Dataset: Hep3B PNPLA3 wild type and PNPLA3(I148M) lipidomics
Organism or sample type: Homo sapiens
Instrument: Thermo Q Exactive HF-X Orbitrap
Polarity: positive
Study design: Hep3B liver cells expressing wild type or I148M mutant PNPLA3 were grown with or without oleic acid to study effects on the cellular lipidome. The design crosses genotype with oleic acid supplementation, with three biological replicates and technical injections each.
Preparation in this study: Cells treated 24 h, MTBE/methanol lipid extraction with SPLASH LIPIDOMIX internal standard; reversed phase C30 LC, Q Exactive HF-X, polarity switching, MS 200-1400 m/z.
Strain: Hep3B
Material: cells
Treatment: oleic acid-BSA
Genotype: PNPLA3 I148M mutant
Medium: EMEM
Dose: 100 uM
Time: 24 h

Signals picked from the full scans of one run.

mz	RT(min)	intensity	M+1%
1619.1102	11.38	1.9e6	96
779.5402	11.40	2.0e6	-
766.9286	11.40	1.4e6	-
766.1494	11.41	1.2e6	-
1675.0888	11.43	1.5e6	92
1605.0878	11.43	1.3e6	-
1515.0620	11.44	6.1e6	-
851.5626	11.44	7.8e5	-
1482.0544	11.46	6.4e6	89
1558.0844	11.46	3.4e6	90
760.3724	11.46	2.2e6	-
772.7780	11.46	2.2e6	-
1679.1117	11.46	1.6e6	-
738.3819	11.46	1.2e6	-
930.6051	11.47	5.6e6	62
1555.0748	11.47	4.2e6	59
653.5494	11.47	4.0e6	62
764.7106	11.47	3.5e6	-
752.5018	11.47	3.5e6	-
1507.0894	11.47	3.1e6	-
1546.1015	11.47	1.6e6	80
1537.0715	11.47	1.4e6	-
736.5104	11.47	1.2e6	-
1671.1402	11.47	1.2e6	126
913.5790	11.49	2.2e6	61
771.5140	11.49	1.6e6	-
651.5344	11.50	4.3e6	47
850.5589	11.50	1.8e6	-
1541.0847	11.50	1.6e6	-
1593.1658	11.50	1.5e6	-
758.9653	11.50	1.0e6	-
1568.1653	11.51	5.4e6	79
1576.1298	11.51	1.9e6	130
1476.0911	11.51	1.3e6	-
784.1852	11.51	1.1e6	-
738.5045	11.53	2.2e6	49
1505.0584	11.53	2.2e6	-
822.5404	11.53	1.8e6	-
1572.1176	11.53	1.5e6	-
796.5239	11.53	1.3e6	-
781.5547	11.54	5.1e6	-
723.5099	11.54	3.8e6	53
791.0447	11.54	3.4e6	-
731.6044	11.54	2.9e6	-
810.5265	11.54	1.5e6	-
792.0623	11.54	1.4e6	-
1504.0553	11.54	1.4e6	-
1432.0387	11.54	1.3e6	-
816.5497	11.54	1.0e6	-
785.0006	11.54	8.1e5	-
1502.1053	11.56	2.2e6	-
1448.0635	11.56	1.4e6	-
1510.0777	11.56	1.3e6	-
607.3905	11.56	9.8e5	-
699.6029	11.56	6.9e5	-
880.5891	11.57	3.7e6	45
1458.0526	11.57	2.0e6	90
282.2787	11.57	1.0e6	-
778.2022	11.59	3.0e6	-
790.5792	11.59	2.2e6	-
779.1912	11.59	1.5e6	-
656.5238	11.60	3.6e6	-
788.5936	11.60	3.4e6	-
863.5623	11.60	1.8e6	85
1596.1208	11.60	1.2e6	99
757.5556	11.60	1.2e6	-
604.5657	11.60	9.7e5	-
770.5697	11.62	5.1e6	50
1527.1184	11.62	4.8e6	53
1501.1012	11.62	4.5e6	-
797.5294	11.62	3.3e6	37
834.5279	11.62	2.4e6	62
339.2890	11.62	1.8e6	-
1559.1240	11.62	1.7e6	131
1531.0735	11.62	1.5e6	-
1587.0850	11.62	1.4e6	-
1624.0779	11.62	1.3e6	93
556.4417	11.62	1.1e6	-
813.5002	11.62	1.1e6	-
1571.0999	11.62	9.3e5	-
703.5405	11.62	8.2e5	-
1484.0666	11.63	6.7e6	90
1554.0724	11.63	5.2e6	113
816.5910	11.63	2.9e6	67
1518.0807	11.63	2.0e6	-
736.6580	11.63	1.7e6	-
748.4893	11.63	1.6e6	-
687.6310	11.63	1.1e6	-
665.5982	11.63	9.0e5	-
496.4202	11.63	8.2e5	-
311.2578	11.63	7.7e5	-
820.5841	11.65	6.6e6	55
765.5243	11.65	2.4e6	-
657.5280	11.65	1.9e6	-
828.6225	11.65	1.3e6	-
846.6000	11.65	1.2e6	69
564.5344	11.65	1.1e6	-
1578.0717	11.66	1.3e6	85
770.5090	11.66	8.2e5	-
1487.0768	11.67	1.1e6	-
